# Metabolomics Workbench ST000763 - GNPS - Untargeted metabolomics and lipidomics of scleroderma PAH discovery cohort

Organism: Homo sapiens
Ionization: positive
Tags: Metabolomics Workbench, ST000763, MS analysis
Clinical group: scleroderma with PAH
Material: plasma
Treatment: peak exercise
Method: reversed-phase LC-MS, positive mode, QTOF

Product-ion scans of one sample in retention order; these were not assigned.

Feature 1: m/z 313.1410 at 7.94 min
Mz = [91.056,149.023,205.083,212.141,239.074,278.230,296.172,313.145];
relInt = [90,100,41,12,12,4,5,38];

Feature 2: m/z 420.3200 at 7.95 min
Mz = [118.922,149.027,162.945,222.024,264.264,288.192,297.006,313.009,325.038,329.160,367.354,385.267,385.297,403.129,403.146,403.234,411.310,420.319];
relInt = [2,5,11,5,6,2,3,8,9,4,3,5,5,3,5,3,20,100];

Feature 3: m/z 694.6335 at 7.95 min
Mz = [100.114,577.573,579.535,595.586,694.633];
relInt = [39,22,100,7,88];

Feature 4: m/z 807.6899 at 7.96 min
Mz = [184.072,359.260,387.291,388.293,420.324,421.324,624.514,624.555,624.624,666.584,708.634,748.482,748.618,807.688];
relInt = [2,1,3,3,2,1,1,1,4,2,3,1,17,100];

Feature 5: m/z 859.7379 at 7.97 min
Mz = [184.073,801.681];
relInt = [22,100];

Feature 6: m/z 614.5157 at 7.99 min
Mz = [100.113,314.278,340.295,341.296,579.523,614.520];
relInt = [12,5,7,4,100,79];

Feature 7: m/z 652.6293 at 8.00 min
Mz = [59.065,268.271,337.274,355.320,379.280,535.521,535.544,552.587,553.575,575.495,576.572,617.551,634.607,634.639,635.598,643.522,643.542,652.625];
relInt = [6,3,3,7,4,7,3,3,3,3,2,11,5,3,3,3,8,100];

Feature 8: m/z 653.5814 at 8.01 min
Mz = [59.064,88.113,337.273,338.286,366.356,379.305,382.308,460.470,502.475,576.519,618.538,618.570,618.633,635.578,635.609,635.630,653.578];
relInt = [19,6,1,3,2,3,2,4,1,4,10,3,1,6,5,3,100];

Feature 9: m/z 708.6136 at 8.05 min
Mz = [88.077,88.113,89.115,262.252,263.258,495.260,585.575,603.589,607.391,621.598,663.477,667.236,708.621];
relInt = [9,24,1,1,1,1,1,10,2,3,1,2,100];

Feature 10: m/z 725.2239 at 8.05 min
Mz = [335.132,608.607,626.606,643.530,665.502,666.470,725.225];
relInt = [7,4,17,100,7,9,28];

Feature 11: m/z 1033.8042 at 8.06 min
Mz = [413.265,642.576,643.525,1033.797];
relInt = [32,9,100,78];

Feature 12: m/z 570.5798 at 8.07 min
Mz = [55.062,83.087,83.091,100.113,133.085,177.112,221.132,371.237,385.206,553.436,553.509,570.584];
relInt = [1,2,1,18,2,2,1,3,8,2,2,100];

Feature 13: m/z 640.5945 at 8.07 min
Mz = [338.279,339.285,340.292,341.298,342.309,343.312,605.541,623.549];
relInt = [6,11,13,12,7,4,100,6];

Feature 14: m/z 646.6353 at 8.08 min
Mz = [262.254,264.269,280.264,610.592,628.603];
relInt = [34,10,6,13,100];

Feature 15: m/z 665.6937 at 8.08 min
Mz = [88.113,262.254,337.273,338.277,339.292,340.295,365.306,366.310,368.327,578.586,602.584,620.599,630.548,648.562,665.691];
relInt = [13,5,5,4,17,16,15,20,7,17,16,6,100,29,44];

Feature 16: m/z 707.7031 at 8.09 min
Mz = [59.062,88.114,250.253,262.253,572.573,590.590,592.581,602.589,608.596,620.592,620.620,630.616,648.620,667.237,707.695];
relInt = [2,15,1,5,1,5,2,21,5,7,2,2,2,1,100];

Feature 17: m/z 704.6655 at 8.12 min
Mz = [59.063,100.114,184.074,185.076,262.251,264.272,370.362,605.598,605.637,628.602,646.611,704.666];
relInt = [7,1,10,1,1,1,1,3,1,2,1,100];

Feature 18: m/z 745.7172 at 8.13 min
Mz = [184.073,262.253,264.269,604.544,610.595,628.599,646.612,745.716];
relInt = [5,12,7,5,9,100,37,35];

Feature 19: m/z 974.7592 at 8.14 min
Mz = [264.269,614.628,632.632,650.641,837.685,913.646,914.670,956.737,974.745];
relInt = [9,6,49,7,5,3,68,72,100];

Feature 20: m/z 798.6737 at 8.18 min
Mz = [149.023,184.073,264.270,279.157,391.285,408.310,600.608,618.618,636.630,738.587,758.577,759.573,778.612,780.673,781.555,781.621];
relInt = [12,23,15,5,69,6,14,48,11,6,6,7,5,100,7,5];

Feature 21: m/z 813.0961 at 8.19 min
Mz = [125.000,184.074,185.077,264.269,632.617,632.647,778.624,779.611,788.615,788.675,789.623,809.585,809.659,810.568,810.611,810.660];
relInt = [4,100,6,5,8,6,4,8,14,7,5,8,5,6,10,8];

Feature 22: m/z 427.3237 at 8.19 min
Mz = [86.100,88.111,95.093,100.111,136.925,162.946,184.076,185.116,222.021,255.150,264.266,295.202,308.216,328.193,376.391,406.335,418.321,427.329];
relInt = [1,1,1,2,1,13,2,2,4,1,9,4,1,2,1,2,21,100];

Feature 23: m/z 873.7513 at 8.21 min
Mz = [184.073,815.698,873.748];
relInt = [14,100,25];

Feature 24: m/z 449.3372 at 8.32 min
Mz = [59.063,350.343,449.336];
relInt = [65,17,100];

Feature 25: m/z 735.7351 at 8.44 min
Mz = [88.114,264.269,612.607,630.616,636.629,648.626,735.730];
relInt = [33,8,4,49,3,19,100];

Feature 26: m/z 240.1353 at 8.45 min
Mz = [84.083,85.042,97.040,127.087,141.101,149.030,153.100,157.099,180.977,195.122,198.094,198.130];
relInt = [9,40,4,100,14,6,8,4,9,7,11,6];

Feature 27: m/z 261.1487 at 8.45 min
Mz = [54.990,88.115,98.977,99.979,140.001,141.006,141.042,143.049,159.990,160.003,160.027,160.035,178.062,200.025,201.014,201.066,219.129,244.113];
relInt = [12,13,100,34,25,35,25,9,22,13,9,19,18,12,14,25,11,8];

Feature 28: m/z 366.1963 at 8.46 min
Mz = [88.114,201.046,223.080,223.105,265.131,279.093,331.255,366.199];
relInt = [41,12,7,6,4,100,6,33];

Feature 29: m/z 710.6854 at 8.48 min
Mz = [88.114,89.117,236.238,237.246,264.271,265.269,587.596,604.608,605.606,611.585,611.615,622.599,623.618,644.587,692.642];
relInt = [82,12,13,7,5,5,12,11,100,8,9,9,30,4,5];

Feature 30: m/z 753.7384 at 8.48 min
Mz = [88.114,132.138,361.259,612.538,636.631,654.641,666.650,671.564,671.613,753.727];
relInt = [12,12,6,5,12,100,15,14,28,59];

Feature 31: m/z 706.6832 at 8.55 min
Mz = [59.063,266.284,589.610,606.616,607.620,630.616,706.681];
relInt = [10,2,6,5,34,4,100];

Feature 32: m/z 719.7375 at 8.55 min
Mz = [88.114,266.284,614.622,632.633,719.738];
relInt = [35,3,5,39,100];

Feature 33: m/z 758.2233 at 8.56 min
Mz = [184.073,207.035,221.087,281.055,341.020,355.067,415.030,415.049,429.086,475.019,503.103,630.628,673.628,758.219];
relInt = [30,2,3,12,6,6,1,3,8,1,11,2,3,100];

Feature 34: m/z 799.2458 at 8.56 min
Mz = [59.060,149.022,184.072,391.284,392.289,658.643,739.598,782.314,782.584,799.254];
relInt = [10,19,26,39,31,15,5,22,5,100];

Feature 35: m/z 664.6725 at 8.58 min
Mz = [59.062,88.115,264.269,278.282,279.288,377.255,496.268,552.323,565.560,577.423,606.630,608.393,629.538,646.554,646.643,647.543,647.669,664.667];
relInt = [9,1,2,2,2,2,2,3,2,2,1,4,19,4,27,5,8,100];

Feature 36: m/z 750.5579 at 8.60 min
Mz = [88.112,632.633,633.639,650.643,651.647,750.556];
relInt = [7,8,50,17,100,84];

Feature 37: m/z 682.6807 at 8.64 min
Mz = [59.063,264.269,265.273,601.607,618.617,619.623,637.632,665.475,682.681];
relInt = [6,19,13,14,9,100,41,11,99];

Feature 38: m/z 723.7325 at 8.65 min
Mz = [88.114,264.269,370.356,600.607,606.622,618.620,624.626,636.629,723.733];
relInt = [36,8,2,3,3,43,16,19,100];

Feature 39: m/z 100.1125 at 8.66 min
Mz = [53.042,55.058,83.087,100.114];
relInt = [4,100,75,62];

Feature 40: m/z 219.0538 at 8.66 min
Mz = [98.976,158.996,159.031];
relInt = [100,15,42];

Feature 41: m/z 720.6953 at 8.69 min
Mz = [59.063,88.114,100.115,184.072,243.203,317.212,369.352,369.376,579.537,603.618,605.548,619.630,620.629,621.632,632.614,633.637,703.552,720.695];
relInt = [6,9,4,8,3,7,23,3,64,4,12,4,11,38,3,21,6,100];

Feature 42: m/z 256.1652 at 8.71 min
Mz = [84.082,85.042,105.035,113.951,127.088,133.087,154.977,155.079,163.075,173.131,195.953,195.999,196.919,197.095,214.156,215.035,239.144,256.167];
relInt = [13,9,17,14,38,12,26,6,58,7,11,10,6,7,20,9,100,53];

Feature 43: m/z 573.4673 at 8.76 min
Mz = [59.063,183.186,347.181,348.185,356.278,384.331,461.301,555.531,573.471];
relInt = [19,1,2,3,1,1,4,3,100];

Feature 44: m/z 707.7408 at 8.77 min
Mz = [88.113,266.283,602.622,620.632,644.633,662.640,707.738];
relInt = [31,3,4,31,3,2,100];

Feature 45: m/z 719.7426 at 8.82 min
Mz = [266.284,496.438,602.623,620.631,719.734];
relInt = [7,4,16,100,41];

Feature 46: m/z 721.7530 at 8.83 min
Mz = [59.063,88.114,102.128,184.073,369.352,451.216,580.542,604.614,606.556,616.635,620.638,621.635,622.634,634.650,658.645,676.654,681.357,721.750];
relInt = [2,13,4,2,2,4,9,2,2,1,5,3,9,12,6,4,2,100];

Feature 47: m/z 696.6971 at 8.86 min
Mz = [88.114,264.268,265.273,581.541,609.639,615.632,632.628,633.636,651.647,672.634];
relInt = [7,16,10,31,7,7,5,100,34,5];

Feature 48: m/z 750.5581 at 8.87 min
Mz = [264.269,265.272,615.626,632.633,633.636,650.643,651.646,750.559];
relInt = [15,10,10,20,100,7,31,10];

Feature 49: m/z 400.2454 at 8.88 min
Mz = [88.076,88.113,100.113,271.153,280.069,311.301,383.224,383.270,383.292];
relInt = [11,100,7,10,5,9,5,7,8];

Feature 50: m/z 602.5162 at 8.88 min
Mz = [88.078,88.114,100.112,252.267,280.299,369.351,416.261,417.268,525.214,537.258,585.543];
relInt = [11,100,5,50,16,18,8,4,14,6,10];

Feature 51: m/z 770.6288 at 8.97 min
Mz = [161.132,473.363,499.377,501.392,525.394,527.409,547.471,712.382,770.626];
relInt = [3,9,4,2,11,3,46,2,100];

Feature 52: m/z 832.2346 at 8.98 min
Mz = [184.073,207.034,221.085,281.051,295.104,341.019,355.070,415.037,429.091,503.111,577.127,649.514,772.611,773.508,832.238];
relInt = [5,1,4,6,1,2,18,2,3,3,2,1,3,1,100];

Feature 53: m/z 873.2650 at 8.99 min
Mz = [59.063,184.073,786.599,873.264];
relInt = [5,8,55,100];

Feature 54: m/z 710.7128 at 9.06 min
Mz = [59.063,88.114,100.114,264.269,265.272,282.279,340.292,369.350,439.393,493.420,623.652,629.647,647.647,665.664,675.612,675.638,692.676,710.715];
relInt = [7,7,3,5,4,2,2,2,2,5,13,2,26,9,3,5,2,100];

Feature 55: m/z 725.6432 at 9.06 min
Mz = [59.063,88.113,102.131,264.270,335.122,413.259,542.493,593.380,648.659,652.653,652.676,665.449,666.487,666.664,672.641,690.632,708.646,725.639];
relInt = [9,1,1,1,5,4,4,1,1,2,2,1,3,1,1,1,2,100];

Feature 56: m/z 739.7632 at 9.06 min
Mz = [59.064,88.114,100.113,284.303,581.517,634.640,634.667,648.658,652.660,686.572,704.572,739.756];
relInt = [2,15,7,4,2,10,7,4,52,3,8,100];

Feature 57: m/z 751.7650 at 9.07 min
Mz = [88.113,264.268,628.635,634.645,646.648,652.659,664.659,751.764];
relInt = [24,10,4,9,47,36,19,100];

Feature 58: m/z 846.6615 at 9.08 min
Mz = [161.133,184.072,339.287,499.379,525.399,527.408,547.385,623.505,661.611,758.573,759.572,786.598,786.636,788.596,829.615,829.646,829.680,846.655];
relInt = [2,2,1,3,4,8,1,11,2,2,11,1,1,1,2,1,2,100];

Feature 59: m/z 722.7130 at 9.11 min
Mz = [59.063,88.113,264.271,268.302,339.293,423.381,579.535,581.542,605.640,607.566,617.635,622.654,623.651,646.648,687.630,705.545,705.686,722.713];
relInt = [7,1,1,1,2,2,1,2,2,7,1,2,11,2,3,1,1,100];

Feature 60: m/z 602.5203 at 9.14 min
Mz = [88.077,88.114,191.069,212.121,417.264,525.238,584.584,602.514];
relInt = [4,32,1,2,2,2,6,100];

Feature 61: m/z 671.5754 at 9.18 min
Mz = [161.132,303.230,367.338,369.350,636.598,640.625,671.570];
relInt = [4,6,4,86,5,5,100];

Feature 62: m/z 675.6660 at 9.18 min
Mz = [360.351,640.626,641.688,642.087,642.284,642.666,642.883,658.637,675.663];
relInt = [38,100,6,6,9,17,11,8,9];

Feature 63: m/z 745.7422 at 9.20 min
Mz = [88.076,88.113];
relInt = [31,100];

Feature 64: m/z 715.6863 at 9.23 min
Mz = [58.065,59.063,88.114,139.067,165.094,429.380,445.184,697.689,715.681];
relInt = [1,13,1,2,3,1,2,4,100];

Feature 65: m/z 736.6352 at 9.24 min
Mz = [179.000,268.300,370.357,431.283,437.360,439.377,463.379,553.514,575.508,603.535,618.659,619.662,636.670,637.669,683.565,701.575,719.581,736.638];
relInt = [4,3,3,7,5,15,11,4,11,2,2,8,6,34,2,22,4,100];

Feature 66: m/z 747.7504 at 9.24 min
Mz = [88.078,88.113,89.080,89.118,102.129,184.074,327.273,370.358,502.411,523.471,523.493,524.479,630.637,648.652,679.613,681.608,681.633,687.637];
relInt = [65,100,13,32,24,17,12,12,16,16,12,50,15,26,23,13,34,35];

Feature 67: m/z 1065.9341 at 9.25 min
Mz = [149.022,167.036,261.144,279.164,282.280,310.316,360.345,391.284,640.630,669.611,675.671,680.617,1048.862,1065.919];
relInt = [12,6,4,9,13,9,5,100,69,14,30,9,29,74];

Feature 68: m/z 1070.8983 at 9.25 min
Mz = [413.265,680.622];
relInt = [100,92];

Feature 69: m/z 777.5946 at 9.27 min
Mz = [264.269,571.471,642.660,660.665,678.678,777.601];
relInt = [5,3,3,37,11,100];

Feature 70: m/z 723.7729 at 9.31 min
Mz = [59.064,88.114,339.286,340.290,423.386,424.388,608.567,618.647,636.664,660.664,663.432,663.558,663.581,678.681,688.631,706.633,706.693,723.767];
relInt = [3,31,5,7,5,4,12,7,36,3,3,3,3,3,30,4,3,100];

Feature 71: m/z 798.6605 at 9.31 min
Mz = [161.132,501.392,525.392,527.409,575.501,798.657];
relInt = [10,46,58,7,100,76];

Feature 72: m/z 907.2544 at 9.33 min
Mz = [83.088,100.113,101.115,221.083,281.049,282.050,341.019,342.022,355.069,356.071,429.089,430.089,503.116,847.455,907.259];
relInt = [1,22,2,2,3,2,3,1,6,4,7,7,1,1,100];

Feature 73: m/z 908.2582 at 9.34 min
Mz = [100.114,101.116,102.128,221.084,341.017,343.013,355.071,356.071,357.071,429.088,430.086,431.085,597.467,597.491,599.503,891.235,891.704,908.258];
relInt = [13,3,4,2,3,2,6,2,3,6,5,6,2,7,22,2,4,100];

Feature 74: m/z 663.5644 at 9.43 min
Mz = [102.127,175.149,259.243,277.215,287.263,293.211,294.209,295.229,369.354,495.261,551.335,562.398,576.399,576.421,607.367,607.390,646.659,663.562];
relInt = [1,1,3,3,1,2,3,12,28,7,9,6,2,4,2,7,2,100];
